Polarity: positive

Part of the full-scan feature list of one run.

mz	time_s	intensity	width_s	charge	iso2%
139.963	3	1.2e1	2	-	-
114.970	3	1.0e1	4	-	-
163.936	4	6.1e0	5	-	-
303.884	4	5.1e0	4	-	-
100.930	5	4.1e0	5	-	-
129.037	5	4.1e0	5	-	-
149.045	6	7.1e0	6	-	-
117.935	7	2.1e1	5	-	-
138.981	7	3.0e0	5	-	-
102.016	8	4.1e0	3	-	-
114.077	8	1.3e1	5	-	-
102.094	9	6.9e0	3	-	-
163.939	9	1.4e1	3	-	-
156.964	10	7.1e0	7	-	-
186.959	10	2.7e1	9	-	-
107.953	10	8.1e0	4	-	-
163.097	11	1.1e1	4	-	-
118.938	12	8.1e0	5	-	-
153.956	12	6.1e0	4	-	-
137.969	12	3.0e0	5	-	-
128.956	12	3.5e1	6	-	-
117.939	14	2.6e1	5	-	-
139.031	14	8.1e0	4	-	-
128.047	15	2.0e0	6	-	-
241.888	17	1.1e1	4	-	-
158.966	18	6.6e1	7	-	-
102.087	18	5.1e0	6	-	-
203.042	20	3.0e0	10	-	-
111.037	20	6.1e0	4	-	-
105.961	20	3.0e0	4	-	-
262.851	21	6.1e0	3	-	-
100.929	23	3.0e0	4	-	-
126.968	23	3.0e0	6	-	-
118.954	23	1.2e1	8	-	-
156.973	23	1.0e1	4	-	-
153.940	25	4.1e0	4	-	-
139.974	25	1.2e1	3	-	-
135.952	26	1.3e1	6	-	-
105.971	26	3.0e0	6	-	-
149.954	27	9.1e0	4	-	-
118.945	27	9.5e0	3	-	-
105.971	28	3.0e0	6	-	-
117.931	29	2.1e1	3	-	-
102.097	29	8.7e0	4	-	-
101.048	29	4.1e0	5	-	-
111.025	29	7.1e0	7	-	-
298.095	29	4.1e0	4	-	-
139.025	30	8.1e0	4	-	-
158.965	30	7.4e1	11	-	-
124.958	31	2.0e0	4	-	-
113.965	32	5.0e1	9	-	-
130.971	32	4.1e1	13	-	-
163.945	33	8.8e0	3	-	-
152.955	34	4.1e0	4	-	-
114.077	35	1.6e1	6	-	-
236.945	35	6.1e0	5	-	-
116.969	36	3.0e0	4	-	-
117.937	36	2.0e1	10	-	-
112.961	36	1.0e1	7	-	-
117.937	37	2.0e1	10	-	-
102.093	38	7.1e0	5	-	-
158.002	38	4.1e0	4	-	-
141.963	38	1.1e2	8	-	-
246.867	38	4.1e0	4	-	-
146.166	41	6.0e1	5	-	-
525.906	42	1.1e2	4	-	-
269.955	42	9.9e1	4	-	-
442.871	42	6.7e1	4	-	-
133.003	42	6.3e1	4	-	-
583.898	42	5.5e1	3	-	-
646.847	42	5.2e1	3	-	-
758.830	42	4.7e1	3	-	-
441.883	43	1.1e2	4	-	-
610.888	43	9.8e1	4	-	-
296.945	43	8.5e1	4	-	-
100.026	43	8.3e1	3	-	-
674.838	43	8.0e1	3	-	-
226.990	43	6.7e1	2	-	-
756.852	43	6.6e1	4	-	-
682.832	43	5.7e1	2	-	-
105.006	43	4.8e1	4	-	-
115.993	43	4.2e1	3	-	-
116.989	43	4.0e1	5	-	-
152.044	43	3.9e1	4	-	-
897.834	43	3.4e1	3	-	-
156.017	43	2.9e1	4	-	-
728.867	43	7.0e1	3	-	-
298.940	43	5.6e1	4	-	-
483.844	43	4.3e1	4	-	-
727.864	43	4.2e1	3	-	-
110.265	43	3.8e1	4	-	-
336.924	43	3.6e1	3	-	-
102.024	43	1.4e1	4	-	-
411.929	44	1.0e2	4	-	-
270.949	44	1.0e2	4	-	-
614.873	44	9.1e1	4	-	-
557.857	44	8.4e1	4	-	-
556.850	44	7.7e1	4	-	-
481.853	44	7.0e1	4	-	-
117.944	44	4.1e1	4	-	-
447.815	44	2.7e1	3	-	-
931.761	44	2.4e1	3	-	-
153.039	44	3.3e1	4	-	-
207.897	48	7.3e1	3	-	-
105.113	50	1.0e2	3	-	-
203.055	52	7.7e1	3	-	-
115.039	55	5.1e1	4	-	-
136.065	56	9.1e1	3	-	-
264.020	56	8.1e1	5	-	-
152.061	56	7.3e1	3	-	-
174.078	56	6.1e1	3	-	-
337.090	56	7.9e1	3	-	-
739.172	56	6.5e1	4	-	-
304.145	56	2.7e1	6	-	-
106.049	56	1.9e1	3	-	-
1139.272	57	7.9e1	4	-	-
396.042	57	5.3e1	4	-	-
229.154	57	9.0e1	3	-	-
1202.194	58	3.2e1	3	-	-
174.895	59	3.9e1	7	-	-
585.098	59	4.5e1	4	-	-
280.950	60	9.1e1	5	-	-
227.014	60	6.0e1	4	-	-
106.056	60	1.1e1	3	-	-
623.070	60	9.5e1	5	-	-
169.019	60	4.4e1	6	-	-
145.049	61	1.3e1	3	-	-
561.042	62	1.8e1	3	-	-
134.052	63	3.7e1	4	-	-
837.120	63	2.9e1	4	-	-
184.079	63	1.4e1	4	-	-
396.040	64	4.9e1	5	-	-
348.070	64	2.9e1	6	-	-
129.019	64	2.1e1	5	-	-
101.021	64	9.1e0	5	-	-
157.019	64	2.9e1	5	-	-
679.046	64	1.2e1	3	-	-
189.029	65	1.6e1	7	-	-
219.027	65	1.3e1	4	-	-
149.070	65	1.1e1	4	-	-
493.056	65	7.1e0	5	-	-
247.050	66	6.3e1	7	-	-
230.994	66	3.3e1	6	-	-
106.050	66	6.1e0	3	-	-
130.055	66	6.3e1	6	-	-
265.020	66	4.1e1	3	-	-
115.034	67	1.6e1	5	-	-
293.072	67	1.2e1	3	-	-
130.973	67	1.2e1	5	-	-
490.181	68	1.6e1	4	-	-
113.963	70	1.7e1	7	-	-
489.174	70	6.1e0	4	-	-
265.015	71	2.8e1	3	-	-
143.038	71	1.8e1	8	-	-
111.025	71	1.2e1	5	-	-
467.988	71	7.1e0	5	-	-
185.015	71	6.0e0	4	-	-
157.018	72	3.3e1	3	-	-
397.047	73	1.3e1	9	-	-
141.019	73	1.2e1	4	-	-
150.062	74	1.9e1	4	-	-
102.053	74	1.5e1	8	-	-
259.968	75	1.6e1	3	-	-
114.971	75	1.1e1	4	-	-
214.990	75	6.1e0	6	-	-
127.042	76	2.4e1	9	-	-
152.062	77	5.2e1	6	-	-
141.963	78	2.6e1	16	-	-
145.960	78	1.1e1	5	-	-
110.013	78	8.9e0	2	-	-
101.024	79	2.6e1	3	-	-
115.038	79	2.6e1	10	-	-
146.097	79	1.0e2	3	-	-
112.050	79	4.8e1	4	-	-
143.031	79	2.4e1	6	-	-
115.042	80	2.7e1	9	-	-
593.985	80	1.0e1	4	-	-
392.986	80	1.7e1	4	-	-
544.104	80	1.6e1	4	-	-
139.004	81	7.5e1	5	-	-
438.968	81	3.7e1	4	-	-
383.092	81	2.7e1	4	-	-
589.070	81	2.3e1	3	-	-
407.063	81	9.1e0	3	-	-
130.962	82	1.1e1	10	-	-
590.061	82	8.1e0	6	-	-
307.072	82	1.5e1	4	-	-
455.118	82	7.1e0	4	-	-
247.042	83	2.2e1	4	-	-
148.059	83	3.3e1	4	-	-
128.031	83	8.4e0	4	-	-
454.976	83	8.1e0	5	-	-
165.056	84	7.6e1	11	-	-
128.949	84	1.4e1	4	-	-
271.971	84	7.6e0	3	-	-
169.010	84	3.9e1	3	-	-
130.048	84	2.5e1	4	-	-
102.055	84	1.4e1	4	-	-
127.041	85	2.1e1	8	-	-
173.964	85	5.1e0	4	-	-
495.034	85	6.1e0	7	-	-
113.961	86	2.0e1	5	-	-
166.049	86	1.0e1	4	-	-
349.069	86	9.2e0	4	-	-
562.117	86	8.1e0	3	-	-
186.035	86	6.1e0	5	-	-
308.094	86	6.2e1	4	-	-
118.090	86	1.2e1	7	-	-
191.015	87	6.3e0	3	-	-
524.208	87	8.1e0	4	-	-
545.093	87	6.1e0	5	-	-
121.070	87	5.9e0	4	-	-
544.050	88	1.4e1	5	-	-
143.961	88	8.1e0	3	-	-
246.948	88	4.1e0	6	-	-
123.046	89	7.1e1	4	-	-
405.994	89	4.2e1	2	-	-
101.023	89	8.1e0	7	-	-
113.026	89	6.5e1	7	-	-
125.025	89	5.3e1	5	-	-
140.022	90	1.1e1	3	-	-
325.051	90	9.1e0	5	-	-
222.065	90	7.8e1	2	-	-
227.020	90	6.2e1	7	-	-
187.102	90	1.7e1	4	-	-
138.056	90	1.2e1	4	-	-
111.009	91	7.1e1	4	-	-
247.134	91	2.6e1	7	-	-
694.903	91	1.4e1	4	-	-
157.017	91	7.3e1	8	-	-
187.112	91	2.4e1	4	-	-
116.074	91	1.6e1	2	-	-
171.015	91	8.1e0	6	-	-
134.046	92	1.0e1	8	-	-
131.051	92	4.6e0	5	-	-
569.985	92	4.1e0	4	-	-
111.007	92	6.9e1	6	-	-
419.031	92	7.1e0	4	-	-
381.086	93	7.9e1	2	-	-
440.986	93	5.9e1	6	-	-
147.028	93	3.9e1	6	-	-
148.063	93	3.3e1	5	-	-
149.047	93	1.2e1	5	-	-
392.953	93	9.1e0	4	-	-
446.885	93	8.1e0	4	-	-
230.992	93	6.4e1	8	-	-
407.032	93	3.6e1	6	-	-
147.076	93	1.3e1	4	-	-
171.148	93	3.0e0	5	-	-
165.060	94	8.3e1	3	-	-
215.019	94	5.3e1	3	-	-
382.100	94	9.3e0	5	-	-
145.049	94	7.1e0	5	-	-
114.973	94	8.1e0	5	-	-
201.959	95	4.4e1	5	-	-
289.983	95	1.1e1	3	-	-
117.927	95	3.1e0	6	-	-
113.029	96	1.9e1	3	-	-
406.151	96	2.7e1	6	-	-
104.104	97	2.3e1	7	-	-
143.955	97	1.7e1	6	-	-
189.043	97	1.6e1	5	-	-
104.109	98	3.0e1	6	-	-
277.034	98	2.1e1	5	-	-
130.969	98	2.1e1	3	-	-
133.037	98	5.1e0	5	-	-
138.063	99	7.1e0	5	-	-
129.023	99	3.6e1	5	-	-
113.966	99	2.2e1	4	-	-
117.939	99	7.1e0	2	-	-
121.070	100	1.5e1	3	-	-
106.054	100	6.1e0	6	-	-
124.046	100	2.1e1	4	-	-
261.068	100	1.0e1	5	-	-
141.963	101	3.7e1	6	-	-
229.957	101	1.2e1	3	-	-
114.968	101	7.1e0	4	-	-
673.176	101	6.1e1	6	-	-
337.598	101	5.2e1	4	-	-
169.023	101	1.3e1	3	-	-
127.050	101	1.0e1	4	-	-
186.967	102	1.5e1	2	-	-
101.045	102	5.1e0	4	-	-
129.026	104	2.6e1	4	-	-
161.041	105	4.1e0	4	-	-
166.063	106	7.9e1	11	-	-
113.036	106	1.5e1	6	-	-
149.955	106	4.1e0	4	-	-
124.051	107	5.5e1	5	-	-
290.571	107	2.2e1	6	-	-
681.110	107	9.7e0	4	-	-
257.064	107	9.1e0	5	-	-
130.052	108	8.9e1	9	-	-
157.034	108	1.1e1	3	-	-
115.959	108	8.1e0	3	-	-
142.966	108	6.1e0	5	-	-
113.033	109	8.0e1	4	-	-
141.959	109	4.1e1	6	-	-
175.067	109	5.2e0	4	-	-
229.158	109	9.2e1	8	-	-
816.286	109	6.9e1	5	-	-
113.978	111	1.4e1	4	-	-
114.075	111	1.9e1	8	-	-
484.119	112	1.1e2	4	-	-
269.165	112	1.0e2	4	-	-
217.954	112	1.9e1	6	-	-
124.045	112	9.5e0	4	-	-
307.586	113	9.6e1	2	-	-
308.087	113	8.0e1	3	-	-
171.985	113	1.1e1	5	-	-
176.093	115	1.3e1	4	-	-
113.966	115	3.2e1	7	-	-
170.045	115	2.8e1	3	-	-
112.050	116	6.1e0	4	-	-
115.962	116	4.9e0	5	-	-
451.050	116	3.0e0	4	-	-
349.071	117	4.7e1	3	-	-
260.162	117	7.3e1	4	-	-
133.108	117	6.1e1	4	-	-
102.084	119	2.5e0	3	-	-
229.152	120	6.1e1	4	-	-
233.149	120	6.1e1	3	-	-
158.960	120	4.1e1	4	-	-
215.144	120	1.0e1	3	-	-
275.094	120	5.1e0	6	-	-
114.063	121	8.1e0	5	-	-
114.084	121	5.1e0	5	-	-
116.071	121	4.7e1	8	-	-
258.150	121	4.1e1	4	-	-
133.108	122	1.1e2	4	-	-
643.161	122	1.0e1	5	-	-
143.947	123	6.1e0	3	-	-
186.077	124	2.9e1	4	-	-
127.040	124	1.0e1	4	-	-
400.134	125	5.1e0	4	-	-
102.086	125	6.2e0	4	-	-
141.964	126	5.7e1	10	-	-
128.957	126	3.6e1	6	-	-
140.961	126	3.0e0	4	-	-
184.062	126	4.6e1	4	-	-
253.136	128	1.1e1	4	-	-
484.071	128	5.1e0	2	-	-
128.952	129	4.6e1	9	-	-
120.082	130	9.1e0	6	-	-
142.965	130	5.1e0	4	-	-
111.025	130	1.8e1	5	-	-
148.063	130	9.3e0	7	-	-
130.972	131	5.0e1	7	-	-
223.088	131	5.9e0	4	-	-
577.205	132	5.1e0	6	-	-
143.960	133	7.1e0	6	-	-
169.985	133	6.1e0	4	-	-
148.053	134	8.1e0	4	-	-
314.198	134	4.3e0	3	-	-
160.080	134	3.6e1	3	-	-
284.138	134	6.7e0	6	-	-
203.143	135	1.1e2	3	-	-
151.106	135	2.0e1	5	-	-
330.147	135	1.3e1	6	-	-
102.095	136	8.0e0	4	-	-
309.075	137	7.6e0	4	-	-
189.129	139	8.2e1	3	-	-
325.082	139	9.1e0	4	-	-
112.023	139	6.1e0	4	-	-
227.107	140	1.1e1	3	-	-
152.056	141	6.1e0	5	-	-
130.054	141	8.1e0	5	-	-
215.141	142	4.2e1	3	-	-
127.067	142	2.1e1	3	-	-
116.071	142	1.6e1	2	-	-
184.980	142	3.0e0	4	-	-
158.963	142	6.6e1	6	-	-
179.054	142	4.6e1	3	-	-
120.077	142	1.1e1	8	-	-
449.214	143	5.1e0	4	-	-
407.184	145	6.1e0	5	-	-
114.987	146	1.0e1	3	-	-
554.458	147	1.3e1	3	-	-
400.162	147	8.1e0	3	-	-
145.930	148	7.7e0	3	-	-
111.015	148	1.6e1	4	-	-
158.963	149	6.5e1	5	-	-
128.956	149	4.7e1	12	-	-
127.053	149	6.1e0	5	-	-
116.069	150	5.1e1	4	-	-
279.097	150	3.4e1	4	-	-
157.139	151	1.0e1	2	-	-
131.050	152	1.0e2	4	-	-
149.063	152	7.5e1	3	-	-
168.088	153	3.0e1	5	-	-
566.127	153	1.0e1	5	-	-
137.060	154	7.6e1	4	-	-
179.072	154	5.2e1	3	-	-
130.970	154	3.7e1	3	-	-
141.955	154	2.5e1	4	-	-
195.121	154	2.0e1	3	-	-
344.082	155	4.2e1	4	-	-
111.019	155	2.3e1	5	-	-
201.126	155	1.4e1	8	-	-
337.097	155	7.8e0	4	-	-
